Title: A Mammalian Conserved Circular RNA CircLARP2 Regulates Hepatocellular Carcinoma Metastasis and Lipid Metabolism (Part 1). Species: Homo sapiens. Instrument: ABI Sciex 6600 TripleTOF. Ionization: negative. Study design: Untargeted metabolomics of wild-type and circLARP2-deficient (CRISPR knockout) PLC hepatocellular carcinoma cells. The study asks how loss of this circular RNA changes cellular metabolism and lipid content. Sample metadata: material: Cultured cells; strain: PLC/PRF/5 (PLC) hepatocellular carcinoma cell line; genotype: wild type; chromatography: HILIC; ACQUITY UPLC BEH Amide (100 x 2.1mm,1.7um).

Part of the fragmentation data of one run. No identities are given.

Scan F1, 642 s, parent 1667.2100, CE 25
n	mz	abundance %
1	81.4702	12
2	94.0159	12
3	146.8876	11
4	176.3375	12
5	225.7174	12
6	281.2496	100
7	282.2530	31
8	283.2651	17
9	329.2506	54
10	425.6392	16
11	497.3311	13
12	770.5663	26
13	771.5817	28
14	820.5860	31
15	821.5957	32
16	1346.3303	13
17	1355.8490	18

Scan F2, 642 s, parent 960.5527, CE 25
n	mz	abundance %
1	84.9466	5
2	138.8511	5
3	146.9606	32
4	174.9560	100
5	178.2314	5
6	616.5148	5

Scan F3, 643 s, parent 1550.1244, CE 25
n	mz	abundance %
1	78.9585	12
2	152.9964	10
3	154.7698	5
4	196.0381	9
5	214.2419	7
6	218.9818	5
7	281.2501	14
8	283.2706	67
9	284.2675	8
10	301.9543	7
11	309.2358	6
12	327.2339	100
13	329.2520	8
14	419.2549	7
15	480.3093	19
16	622.9008	6
17	701.5208	12
18	702.5096	14
19	703.5263	9
20	711.4343	7
21	789.5607	8
22	790.5447	90

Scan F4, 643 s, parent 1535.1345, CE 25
n	mz	abundance %
1	78.9582	6
2	196.0376	8
3	257.2286	19
4	258.2296	6
5	281.2494	21
6	283.2682	6
7	301.2184	100
8	301.9453	9
9	302.2225	25
10	303.2339	12
11	329.2513	26
12	330.2537	10
13	355.2651	26
14	356.2688	10
15	436.2831	10
16	437.2852	7
17	446.3026	6
18	464.3189	10
19	748.5308	55
20	749.5338	47
21	774.5446	12
22	775.5497	29

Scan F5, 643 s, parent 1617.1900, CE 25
n	mz	abundance %
1	281.2495	100
2	282.2529	26
3	506.3266	4
4	770.5735	39
5	771.5778	37

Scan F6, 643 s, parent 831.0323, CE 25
n	mz	abundance %
1	281.2496	100
2	282.2528	11
3	770.5733	18
4	771.5756	7

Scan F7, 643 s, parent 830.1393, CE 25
n	mz	abundance %
1	281.2496	100
2	770.5734	29

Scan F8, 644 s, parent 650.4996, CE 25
n	mz	abundance %
1	90.6464	9
2	112.9849	100
3	114.2294	9
4	151.5277	10
5	274.4207	10
6	610.4372	11

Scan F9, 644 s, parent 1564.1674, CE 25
n	mz	abundance %
1	253.2191	9
2	255.2334	37
3	267.2335	5
4	281.2496	100
5	282.2527	13
6	283.2659	5
7	301.9535	4
8	744.5586	63
9	770.5618	6
10	804.5762	5

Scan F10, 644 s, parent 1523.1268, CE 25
n	mz	abundance %
1	83.4949	5
2	113.5561	5
3	161.7518	6
4	181.2935	5
5	281.2493	11
6	291.2337	12
7	303.2336	100
8	304.2363	34
9	329.2485	10
10	346.3138	6
11	355.2677	10
12	418.8194	6
13	450.3011	11
14	451.3003	10
15	736.5309	32
16	737.5367	37
17	941.3323	6

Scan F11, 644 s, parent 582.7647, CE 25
n	mz	abundance %
1	199.2023	5
2	200.7716	4
3	206.1308	5
4	237.2246	8
5	254.2501	7
6	263.2406	8
7	280.2645	23
8	291.7968	5
9	296.2597	7
10	376.3656	5
11	506.4998	7
12	536.5082	100
13	537.5121	13

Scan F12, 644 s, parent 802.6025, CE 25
n	mz	abundance %
1	78.9583	6
2	152.9957	5
3	168.0435	4
4	229.1964	7
5	253.2177	14
6	267.2340	100
7	279.2341	11
8	281.2496	50
9	283.2417	33
10	327.2344	81
11	419.2574	5
12	474.3373	11
13	492.3481	33
14	701.5183	6
15	742.5793	65

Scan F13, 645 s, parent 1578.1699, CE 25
n	mz	abundance %
1	78.9580	8
2	152.9953	5
3	185.2858	4
4	255.2337	38
5	269.2491	68
6	272.0012	4
7	279.2334	9
8	281.2495	100
9	283.2679	22
10	301.9789	5
11	305.2497	8
12	327.2346	10
13	328.2385	10
14	331.2641	10
15	337.8315	5
16	357.2811	12
17	437.5427	5
18	732.5572	42
19	770.5729	53
20	791.5466	11
21	792.5589	18
22	845.8454	6

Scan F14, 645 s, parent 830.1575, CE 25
n	mz	abundance %
1	279.2341	10
2	281.2495	100
3	307.2654	6
4	770.5738	29

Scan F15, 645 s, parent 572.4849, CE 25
n	mz	abundance %
1	90.1747	79
2	91.2347	70
3	93.3523	78
4	94.4698	76
5	301.9520	100
6	425.6638	77
7	442.9608	82

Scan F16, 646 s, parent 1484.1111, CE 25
n	mz	abundance %
1	133.9351	6
2	253.2192	8
3	255.2333	13
4	279.2339	100
5	281.2504	14
6	303.2346	11
7	305.2506	7
8	436.2847	6
9	502.9380	5
10	635.0425	5
11	698.5181	27
12	754.0302	5

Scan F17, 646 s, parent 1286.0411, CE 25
n	mz	abundance %
1	83.0002	25
2	235.9156	29
3	301.2192	64
4	329.2514	78
5	368.8830	25
6	426.8282	28
7	748.5363	100

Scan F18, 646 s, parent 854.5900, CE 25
n	mz	abundance %
1	168.0432	8
2	255.2353	5
3	259.2445	6
4	283.2655	41
5	303.2340	100
6	305.2521	9
7	331.2657	11
8	508.3443	5
9	794.5913	43

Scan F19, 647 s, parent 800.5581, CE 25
n	mz	abundance %
1	267.2343	6
2	279.2339	29
3	281.2497	8
4	293.2497	7
5	311.2758	16
6	355.2657	100
7	444.2891	7
8	462.3017	19
9	740.5623	12
10	800.5621	24

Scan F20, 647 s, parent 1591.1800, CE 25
n	mz	abundance %
1	253.2169	7
2	255.2340	26
3	256.2366	7
4	279.2336	23
5	280.2379	5
6	281.2497	100
7	282.2528	25
8	283.2648	9
9	506.3263	4
10	744.5583	32
11	745.5630	29
12	770.5725	28
13	771.5744	32

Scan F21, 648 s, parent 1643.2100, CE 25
n	mz	abundance %
1	82.0641	8
2	99.3895	9
3	101.2534	9
4	101.7387	9
5	112.9848	10
6	155.4882	10
7	279.2333	59
8	280.2392	11
9	281.2496	100
10	282.2532	33
11	283.2639	16
12	301.9779	13
13	307.2649	43
14	309.2764	11
15	770.5757	33
16	771.5797	42
17	796.5912	31
18	797.5962	42
19	1206.2731	10

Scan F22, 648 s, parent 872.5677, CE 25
n	mz	abundance %
1	112.9849	100
2	281.2499	30
3	383.2967	6

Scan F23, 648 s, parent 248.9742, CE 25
n	mz	abundance %
1	104.0481	1
2	120.8494	1
3	144.1205	1
4	248.9741	100

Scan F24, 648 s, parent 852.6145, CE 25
n	mz	abundance %
1	77.0255	7
2	91.1237	6
3	255.2344	10
4	281.2502	11
5	296.0288	7
6	303.2340	41
7	323.0741	7
8	329.2502	100
9	480.3486	9
10	716.5207	9
11	792.5930	48

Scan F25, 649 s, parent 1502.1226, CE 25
n	mz	abundance %
1	255.2338	45
2	281.2497	100
3	452.2813	4
4	716.5267	39

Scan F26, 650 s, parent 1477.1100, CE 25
n	mz	abundance %
1	255.2338	57
2	256.2373	12
3	281.2497	100
4	282.2527	29
5	452.2761	4
6	716.5251	25
7	717.5320	26

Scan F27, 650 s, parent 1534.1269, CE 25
n	mz	abundance %
1	255.2335	42
2	257.0481	4
3	281.2494	100
4	281.2823	6
5	285.2610	14
6	301.2181	8
7	305.2503	5
8	327.2329	5
9	329.2498	58
10	436.2875	10
11	716.5245	44
12	748.5334	38
13	774.5538	5
14	1421.2722	4

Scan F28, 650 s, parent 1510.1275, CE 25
n	mz	abundance %
1	79.7117	5
2	171.9751	4
3	175.4760	4
4	255.2334	20
5	279.2339	14
6	281.2499	65
7	285.7573	4
8	305.2499	100
9	329.2491	11
10	330.2547	8
11	399.8549	5
12	436.2859	15
13	636.2773	4
14	716.5297	11
15	724.5335	50
16	749.5348	9
17	783.1373	4
18	877.5110	5
19	912.2383	5
20	960.3278	6

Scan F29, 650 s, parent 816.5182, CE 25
n	mz	abundance %
1	78.9583	22
2	152.9950	20
3	253.2185	9
4	267.2346	38
5	279.2336	10
6	280.2370	12
7	281.2498	67
8	283.2419	40
9	284.2687	13
10	285.2588	15
11	301.2173	13
12	305.2498	19
13	306.2531	28
14	307.2563	12
15	309.2815	83
16	327.2346	100
17	329.2501	80
18	436.2832	16
19	506.3238	10
20	729.5395	30
21	748.5319	36
22	756.5731	50

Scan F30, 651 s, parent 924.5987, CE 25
n	mz	abundance %
1	91.0490	7
2	112.9850	100
3	146.0330	7
4	269.2469	7
5	294.2049	7
6	370.6537	7
7	687.8909	8

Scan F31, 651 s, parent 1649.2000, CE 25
n	mz	abundance %
1	79.4307	12
2	100.4895	11
3	103.9844	11
4	175.1940	13
5	213.0698	10
6	252.7545	11
7	279.2345	14
8	281.2499	23
9	283.2692	22
10	301.8715	11
11	301.8934	10
12	307.2660	22
13	327.2374	15
14	353.6806	10
15	419.2602	17
16	592.2768	12
17	770.5786	13
18	778.7422	14
19	803.5789	13
20	889.5822	100
21	1196.8694	14
22	1542.2019	13

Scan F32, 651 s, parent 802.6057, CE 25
n	mz	abundance %
1	78.9580	7
2	152.9954	5
3	168.0426	6
4	229.1970	7
5	253.2182	20
6	255.2337	6
7	267.2341	70
8	279.2338	13
9	281.2494	51
10	283.2416	39
11	293.2501	8
12	327.2344	100
13	355.2686	6
14	356.2701	9
15	419.2593	6
16	474.3356	10
17	492.3479	37
18	701.5181	8
19	742.5775	55

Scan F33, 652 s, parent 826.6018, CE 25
n	mz	abundance %
1	87.8881	6
2	279.2348	19
3	281.2500	21
4	283.2670	13
5	293.2483	32
6	303.2336	32
7	305.2496	100
8	419.2571	8
9	478.3377	7
10	766.5788	58

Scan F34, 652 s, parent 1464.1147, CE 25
n	mz	abundance %
1	255.2337	37
2	281.2495	100
3	305.2502	6
4	716.5239	41

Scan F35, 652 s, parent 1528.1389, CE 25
n	mz	abundance %
1	255.2334	25
2	281.2495	100
3	716.5266	27
4	742.5411	10

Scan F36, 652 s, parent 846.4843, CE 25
n	mz	abundance %
1	107.8698	4
2	112.9848	4
3	196.0362	4
4	255.2340	13
5	279.9904	5
6	281.2496	42
7	298.0020	19
8	303.2353	5
9	329.2499	4
10	385.1905	9
11	411.2091	20
12	536.2318	29
13	562.2496	16
14	716.5242	4
15	733.1748	4
16	846.4843	100

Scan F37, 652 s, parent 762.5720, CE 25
n	mz	abundance %
1	241.2186	5
2	253.2185	23
3	255.2337	100
4	281.2502	26
5	303.2346	23
6	327.2360	4
7	329.2497	52
8	343.2657	52
9	436.2846	7
10	450.3027	7
11	464.3202	6
12	702.5461	39
13	716.5204	9

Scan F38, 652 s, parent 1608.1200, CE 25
n	mz	abundance %
1	159.8168	14
2	161.9925	19
3	231.9144	15
4	241.0109	30
5	281.2513	32
6	283.2639	27
7	301.9519	35
8	307.2674	24
9	308.2672	16
10	889.5873	69
11	890.5886	100

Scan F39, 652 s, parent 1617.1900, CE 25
n	mz	abundance %
1	110.0022	11
2	115.5110	12
3	121.4109	13
4	151.5238	14
5	186.5755	12
6	188.5230	13
7	279.2335	58
8	280.2386	14
9	281.2500	100
10	282.2551	28
11	307.2661	21
12	770.5797	42
13	771.5787	53
14	1095.0715	13
15	1339.8026	18

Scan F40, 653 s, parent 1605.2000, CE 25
n	mz	abundance %
1	127.2947	9
2	161.8663	9
3	163.8680	10
4	186.1287	10
5	202.4591	10
6	229.1268	9
7	269.2497	23
8	279.2342	17
9	281.2498	100
10	282.2547	21
11	385.9562	10
12	494.0810	12
13	507.3262	10
14	758.5834	12
15	759.5714	20
16	771.5790	20
17	888.5783	12
18	1088.9485	11

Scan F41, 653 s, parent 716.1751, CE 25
n	mz	abundance %
1	253.2182	8
2	255.2338	34
3	281.2497	100
4	452.2802	5

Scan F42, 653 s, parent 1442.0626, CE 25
n	mz	abundance %
1	148.1800	5
2	151.1436	5
3	255.2342	27
4	279.2369	6
5	281.2496	100
6	305.2499	97
7	359.8681	6
8	436.2834	6
9	716.5272	31
10	724.5344	44

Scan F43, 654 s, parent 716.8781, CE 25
n	mz	abundance %
1	253.2183	10
2	255.2338	36
3	281.2496	100
4	282.2527	9

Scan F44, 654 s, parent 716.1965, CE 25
n	mz	abundance %
1	253.2181	11
2	255.2338	33
3	281.2496	100
4	452.2804	4

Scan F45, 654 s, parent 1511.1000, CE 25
n	mz	abundance %
1	140.0108	5
2	253.2191	5
3	255.2337	12
4	281.2495	100
5	282.2527	30
6	283.2666	20
7	284.2690	5
8	301.9481	5
9	303.2345	47
10	304.2380	17
11	305.2476	6
12	716.5212	12
13	717.5341	7
14	742.5387	13
15	743.5506	11
16	766.5394	9
17	767.5463	11

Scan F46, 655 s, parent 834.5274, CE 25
n	mz	abundance %
1	259.2442	4
2	281.2488	9
3	282.2520	4
4	283.2653	40
5	303.2339	100
6	480.3110	8
7	766.5427	34
8	774.5919	9

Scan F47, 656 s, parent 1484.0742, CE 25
n	mz	abundance %
1	140.0114	7
2	196.0377	5
3	253.2180	12
4	255.2336	25
5	259.2437	7
6	281.2496	80
7	283.2653	44
8	303.2340	100
9	480.3118	9
10	716.5270	33
11	766.5425	47

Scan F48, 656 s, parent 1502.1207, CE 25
n	mz	abundance %
1	253.2182	11
2	255.2338	24
3	281.2496	100
4	283.2657	4
5	452.2810	5
6	716.5269	31
7	742.5425	8

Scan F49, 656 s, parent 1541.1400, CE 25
n	mz	abundance %
1	112.2967	4
2	196.0379	4
3	251.7095	4
4	259.2437	7
5	281.2489	11
6	283.2656	42
7	284.2692	14
8	301.8902	4
9	303.2340	100
10	304.2369	31
11	480.3107	8
12	481.3157	4
13	592.0437	4
14	766.5430	27
15	767.5482	27

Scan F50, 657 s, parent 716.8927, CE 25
n	mz	abundance %
1	253.2181	22
2	255.2337	33
3	281.2496	100
4	282.2529	10
5	283.2657	7

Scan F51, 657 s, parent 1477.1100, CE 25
n	mz	abundance %
1	247.1405	4
2	253.2175	27
3	254.2216	6
4	255.2340	31
5	256.2383	6
6	281.2494	100
7	282.2540	33
8	283.2643	9
9	716.5298	28
10	717.5315	31
11	1018.2877	5
12	1263.0648	5

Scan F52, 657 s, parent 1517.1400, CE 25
n	mz	abundance %
1	281.2497	100
2	282.2531	27
3	742.5425	18
4	743.5478	18

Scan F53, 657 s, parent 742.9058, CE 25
n	mz	abundance %
1	281.2496	100
2	282.2530	10

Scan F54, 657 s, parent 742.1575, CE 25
n	mz	abundance %
1	281.2496	100

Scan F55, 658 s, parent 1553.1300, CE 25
n	mz	abundance %
1	196.0389	4
2	259.2437	6
3	281.2501	13
4	283.2652	45
5	284.2682	9
6	301.9049	7
7	303.2340	100
8	304.2378	27
9	480.3091	10
10	766.5435	28
11	767.5476	29

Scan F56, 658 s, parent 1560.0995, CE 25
n	mz	abundance %
1	75.3303	5
2	78.9581	5
3	87.5624	5
4	106.7022	4
5	106.7111	4
6	140.0116	5
7	150.8337	5
8	196.0386	5
9	198.9034	5
10	262.9999	4
11	281.2516	13
12	283.2652	57
13	303.2339	100
14	309.2835	7
15	329.2506	48
16	436.5103	4
17	480.3115	11
18	612.0966	6
19	766.5471	37
20	792.5589	35
21	1384.8831	5
22	1455.5695	5

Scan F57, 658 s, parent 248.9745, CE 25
n	mz	abundance %
1	89.9766	1
2	124.9039	1
3	248.9741	100

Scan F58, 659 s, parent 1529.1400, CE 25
n	mz	abundance %
1	281.2497	100
2	282.2532	30
3	742.5433	22
4	743.5471	20

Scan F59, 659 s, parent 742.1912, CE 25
n	mz	abundance %
1	281.2497	100

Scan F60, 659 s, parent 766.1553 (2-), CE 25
n	mz	abundance %
1	259.2444	6
2	283.2653	36
3	303.2341	100
4	480.3115	9
